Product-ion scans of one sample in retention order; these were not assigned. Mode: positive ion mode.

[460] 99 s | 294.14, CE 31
s > 30 %	276.13

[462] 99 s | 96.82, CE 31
s > 30 %	55.16; 69.16; 79.11
m 10–30 %	97.06
w ≤ 10 %	67.13; 68.23

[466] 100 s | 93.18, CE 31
s > 30 %	75.12
m 10–30 %	57.14

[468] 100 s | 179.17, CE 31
s > 30 %	162.08
m 10–30 %	133.14; 150.07; 151.11; 161.37; 163.14; 179.08
w ≤ 10 %	105.06; 132.25; 134.13; 146.01; 147.07; 152.18; 160.04

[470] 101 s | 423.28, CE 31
s > 30 %	136.16; 207.08; 235.02
m 10–30 %	208.16; 271.36; 280.30; 405.41
w ≤ 10 %	156.16; 236.12; 336.05; 337.63; 342.83; 364.76; 406.14

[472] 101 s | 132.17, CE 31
s > 30 %	86.12

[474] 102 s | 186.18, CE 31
s > 30 %	110.12; 167.05; 168.21; 169.03; 170.10
m 10–30 %	123.15; 139.14; 140.13; 151.15; 157.08
w ≤ 10 %	111.21; 143.12; 149.17; 158.12

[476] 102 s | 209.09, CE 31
s > 30 %	192.08

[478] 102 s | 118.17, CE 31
s > 30 %	72.13
w ≤ 10 %	100.13

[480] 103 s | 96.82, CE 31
s > 30 %	55.19; 69.12; 78.99
m 10–30 %	97.14

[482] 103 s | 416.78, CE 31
s > 30 %	209.15
m 10–30 %	192.12

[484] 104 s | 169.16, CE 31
s > 30 %	141.14; 151.10
m 10–30 %	123.13; 136.97; 150.32
w ≤ 10 %	107.14; 109.15; 140.29; 152.13

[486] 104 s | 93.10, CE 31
s > 30 %	75.06
m 10–30 %	57.09

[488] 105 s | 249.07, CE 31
s > 30 %	231.01
m 10–30 %	120.16; 144.07; 161.00; 207.05
w ≤ 10 %	203.02

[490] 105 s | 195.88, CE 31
s > 30 %	149.08; 163.94; 178.06
m 10–30 %	89.10; 133.10; 151.08; 154.09; 177.06
w ≤ 10 %	70.20; 137.17; 138.16; 150.11; 179.09

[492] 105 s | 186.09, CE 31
s > 30 %	110.11; 167.09; 168.08; 168.98; 170.06
m 10–30 %	123.10; 139.13; 143.00; 151.17; 157.20; 158.08
w ≤ 10 %	138.20; 140.11; 149.15

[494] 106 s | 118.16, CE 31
s > 30 %	72.12
w ≤ 10 %	100.07

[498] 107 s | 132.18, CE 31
s > 30 %	86.13

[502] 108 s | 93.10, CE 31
s > 30 %	75.15
m 10–30 %	57.09

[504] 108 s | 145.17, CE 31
s > 30 %	85.11; 127.18
m 10–30 %	99.11
w ≤ 10 %	86.14; 98.20; 103.11; 126.41

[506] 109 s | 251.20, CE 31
s > 30 %	179.12; 191.12; 233.10
m 10–30 %	162.05; 180.12; 192.08; 205.06; 234.12
w ≤ 10 %	177.20; 178.18; 193.13; 206.07; 251.23

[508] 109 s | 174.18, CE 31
s > 30 %	128.15
m 10–30 %	127.21
w ≤ 10 %	129.12; 157.15

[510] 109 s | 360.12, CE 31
s > 30 %	198.08
w ≤ 10 %	124.07; 180.15

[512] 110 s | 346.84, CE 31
s > 30 %	174.11
w ≤ 10 %	128.17

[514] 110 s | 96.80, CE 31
s > 30 %	55.36; 69.13; 79.16
m 10–30 %	97.19

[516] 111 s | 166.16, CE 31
s > 30 %	120.11
w ≤ 10 %	149.09

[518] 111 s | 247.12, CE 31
s > 30 %	118.08; 230.17
m 10–30 %	72.20; 229.11
w ≤ 10 %	184.13; 228.10

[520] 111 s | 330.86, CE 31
s > 30 %	166.08
w ≤ 10 %	120.10

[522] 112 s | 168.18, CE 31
s > 30 %	121.15
m 10–30 %	120.23
w ≤ 10 %	122.12; 150.04

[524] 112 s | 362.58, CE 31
s > 30 %	344.10
w ≤ 10 %	286.18; 345.22

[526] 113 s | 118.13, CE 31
s > 30 %	72.10
w ≤ 10 %	100.07

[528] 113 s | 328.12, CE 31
s > 30 %	310.17

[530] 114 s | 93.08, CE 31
s > 30 %	75.13
m 10–30 %	57.10

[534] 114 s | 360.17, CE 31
s > 30 %	198.11
w ≤ 10 %	124.06; 180.16

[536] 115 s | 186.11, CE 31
s > 30 %	110.14; 167.09; 168.17; 169.04; 170.04
m 10–30 %	123.15; 139.15; 151.12; 157.16
w ≤ 10 %	126.15; 140.17; 143.12; 149.09; 158.14

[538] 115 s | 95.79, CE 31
s > 30 %	67.13
m 10–30 %	63.07; 67.99; 69.28; 77.27
w ≤ 10 %	80.15; 80.96; 86.15

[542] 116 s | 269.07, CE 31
s > 30 %	252.00
m 10–30 %	206.05; 223.13

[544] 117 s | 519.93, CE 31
s > 30 %	196.12
m 10–30 %	358.07
w ≤ 10 %	154.11; 357.46

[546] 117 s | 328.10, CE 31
s > 30 %	310.15

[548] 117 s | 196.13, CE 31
s > 30 %	121.05; 164.01; 168.09
m 10–30 %	89.18; 133.07; 181.06
w ≤ 10 %	140.15; 151.13; 169.10; 177.05; 178.12; 196.07

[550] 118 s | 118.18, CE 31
s > 30 %	72.11
w ≤ 10 %	100.08

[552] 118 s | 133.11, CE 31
s > 30 %	86.13
m 10–30 %	101.09; 115.12
w ≤ 10 %	73.18; 87.16; 114.07

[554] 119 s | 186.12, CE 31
s > 30 %	110.12; 167.06; 168.29; 169.07
m 10–30 %	123.19; 126.10; 139.19; 140.11; 151.13; 157.09; 170.09
w ≤ 10 %	111.19; 149.09; 158.20

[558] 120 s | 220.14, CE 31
s > 30 %	90.10; 202.06
m 10–30 %	184.12
w ≤ 10 %	116.12; 174.10

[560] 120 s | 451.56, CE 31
s > 30 %	157.20; 185.14; 249.20; 405.31; 442.26
m 10–30 %	271.29; 275.26; 277.17; 280.23; 303.08; 337.66; 406.11
w ≤ 10 %	156.12; 399.32

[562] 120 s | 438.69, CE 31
s > 30 %	152.18; 196.25; 223.22; 276.04; 419.36; 420.12; 421.11
m 10–30 %	378.99; 384.38; 391.74; 392.65; 396.21; 422.24; 429.28

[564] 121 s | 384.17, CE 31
s > 30 %	252.15
w ≤ 10 %	253.11

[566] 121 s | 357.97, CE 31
s > 30 %	196.07
m 10–30 %	340.18
w ≤ 10 %	154.08

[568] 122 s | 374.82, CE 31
s > 30 %	340.11; 357.34; 358.04
w ≤ 10 %	299.00; 356.26

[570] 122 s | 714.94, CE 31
s > 30 %	357.85; 701.63
m 10–30 %	435.13; 552.27; 604.14; 625.81; 642.37; 665.61; 670.29; 681.98; 686.02; 695.99; 704.18; 706.68

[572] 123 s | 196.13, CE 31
s > 30 %	137.09; 154.05
m 10–30 %	163.99
w ≤ 10 %	179.09

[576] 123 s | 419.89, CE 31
s > 30 %	223.12
m 10–30 %	152.16; 224.19; 401.19
w ≤ 10 %	384.57; 388.24; 403.00; 407.14; 412.92

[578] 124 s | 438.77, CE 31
s > 30 %	223.14
m 10–30 %	152.13
w ≤ 10 %	224.19

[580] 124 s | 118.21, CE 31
s > 30 %	72.11
w ≤ 10 %	100.06

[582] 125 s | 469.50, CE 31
s > 30 %	157.22; 185.02; 451.60
m 10–30 %	156.60; 256.23; 423.04; 454.11
w ≤ 10 %	158.23; 186.04; 280.44; 348.00; 442.29; 448.13; 455.24

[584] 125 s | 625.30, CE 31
s > 30 %	503.29; 504.04; 563.62; 564.23; 607.56
m 10–30 %	419.09; 540.25; 572.05; 579.46; 587.30; 604.70; 610.05; 613.73
w ≤ 10 %	532.15

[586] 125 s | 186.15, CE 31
s > 30 %	110.19; 167.08; 168.24; 169.04
m 10–30 %	123.20; 139.07; 140.20; 157.03; 170.10
w ≤ 10 %	125.08; 126.19; 149.12; 151.12; 158.14

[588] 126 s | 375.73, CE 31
s > 30 %	157.17; 185.03; 207.10; 235.05; 336.38
m 10–30 %	156.17; 252.80; 280.38; 340.27; 358.13; 361.37; 364.62
w ≤ 10 %	271.31; 330.79

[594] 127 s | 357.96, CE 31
s > 30 %	196.11
m 10–30 %	269.10; 298.18; 340.17
w ≤ 10 %	268.10; 270.43; 271.30; 311.09; 313.07; 325.45; 326.12; 339.06; 347.80; 348.44

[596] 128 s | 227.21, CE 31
s > 30 %	209.22
w ≤ 10 %	100.21

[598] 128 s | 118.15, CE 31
s > 30 %	72.11

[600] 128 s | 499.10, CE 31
s > 30 %	370.09; 440.09
m 10–30 %	352.14; 353.15; 365.15
w ≤ 10 %	224.06; 321.18; 424.30; 481.10

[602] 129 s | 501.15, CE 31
s > 30 %	372.15
m 10–30 %	371.24; 426.28
w ≤ 10 %	354.14; 355.12; 370.13; 441.14; 483.20

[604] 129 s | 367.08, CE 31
s > 30 %	349.10
m 10–30 %	229.13; 331.16
w ≤ 10 %	271.12

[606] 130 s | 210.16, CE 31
s > 30 %	192.12; 193.12
m 10–30 %	191.10

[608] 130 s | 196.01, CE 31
s > 30 %	137.05; 154.07
w ≤ 10 %	151.09; 153.24; 163.92; 179.08

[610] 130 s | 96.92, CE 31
s > 30 %	69.13; 79.21
m 10–30 %	68.17; 96.95

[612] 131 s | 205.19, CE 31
s > 30 %	188.05

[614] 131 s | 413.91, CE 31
s > 30 %	205.09; 209.13
m 10–30 %	188.10; 191.15; 192.19; 210.10
w ≤ 10 %	218.01

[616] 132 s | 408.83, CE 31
s > 30 %	188.20; 205.08

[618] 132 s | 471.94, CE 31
s > 30 %	223.12
m 10–30 %	152.12; 224.21
w ≤ 10 %	459.83

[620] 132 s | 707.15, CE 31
s > 30 %	596.06
m 10–30 %	223.13
w ≤ 10 %	587.06; 596.97

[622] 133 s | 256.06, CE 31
s > 30 %	239.15

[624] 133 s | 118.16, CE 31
s > 30 %	72.11

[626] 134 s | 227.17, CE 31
s > 30 %	209.17
w ≤ 10 %	100.16

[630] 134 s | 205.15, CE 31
s > 30 %	188.08

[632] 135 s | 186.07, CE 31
s > 30 %	110.10; 167.06; 168.25; 169.06
m 10–30 %	123.23; 139.14; 140.23; 157.10; 170.09
w ≤ 10 %	111.18; 125.13; 126.16; 149.18; 151.11

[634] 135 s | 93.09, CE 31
s > 30 %	75.12
m 10–30 %	57.13

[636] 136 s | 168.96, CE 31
s > 30 %	141.13; 151.11
m 10–30 %	123.19; 137.00; 150.20
w ≤ 10 %	107.08; 109.08; 140.26; 152.16

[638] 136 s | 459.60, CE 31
s > 30 %	156.12; 368.03; 443.18; 446.04; 450.59
m 10–30 %	377.21; 412.21; 427.23
w ≤ 10 %	358.44; 395.28; 413.20; 438.24; 443.87; 459.95

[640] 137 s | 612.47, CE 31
s > 30 %	574.74; 600.16
m 10–30 %	490.26; 508.26; 554.48; 560.51; 569.41; 594.40; 600.92
w ≤ 10 %	377.22; 451.27; 526.56; 551.53; 556.53

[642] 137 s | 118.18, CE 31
s > 30 %	72.11

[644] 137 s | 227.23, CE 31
s > 30 %	209.18
w ≤ 10 %	100.13; 210.19

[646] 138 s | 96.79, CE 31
s > 30 %	55.16; 69.10; 79.02
m 10–30 %	67.20
w ≤ 10 %	97.18

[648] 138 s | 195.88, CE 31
s > 30 %	163.91
w ≤ 10 %	151.14; 153.11; 154.16; 177.13; 178.12

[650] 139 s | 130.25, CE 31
s > 30 %	74.12; 130.15
m 10–30 %	57.10
w ≤ 10 %	75.21; 84.11; 112.05

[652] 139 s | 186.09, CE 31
s > 30 %	110.16; 167.08; 168.21; 169.06
m 10–30 %	71.10; 117.17; 123.26; 139.12; 140.15; 157.08; 170.12
w ≤ 10 %	126.14; 149.23; 151.22

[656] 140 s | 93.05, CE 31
s > 30 %	75.10
w ≤ 10 %	59.06; 77.46

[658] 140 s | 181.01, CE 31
s > 30 %	133.16; 134.14
m 10–30 %	135.08; 148.99; 163.08
w ≤ 10 %	132.21; 138.13; 152.12; 153.12; 162.02; 164.10

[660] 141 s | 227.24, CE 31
s > 30 %	209.16
w ≤ 10 %	100.13

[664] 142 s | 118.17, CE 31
s > 30 %	72.12

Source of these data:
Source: Rattus norvegicus
Instrument: Thermo Q Exactive Orbitrap
Sample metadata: method: positive mode, reversed phase C18-PFP; material: brain tissue; chromatography: Reversed phase; ACE Excel 2 C18-PFP (100 x 2.1mm, 2um)
Study: Cocaine administration and withdrawal
Accession: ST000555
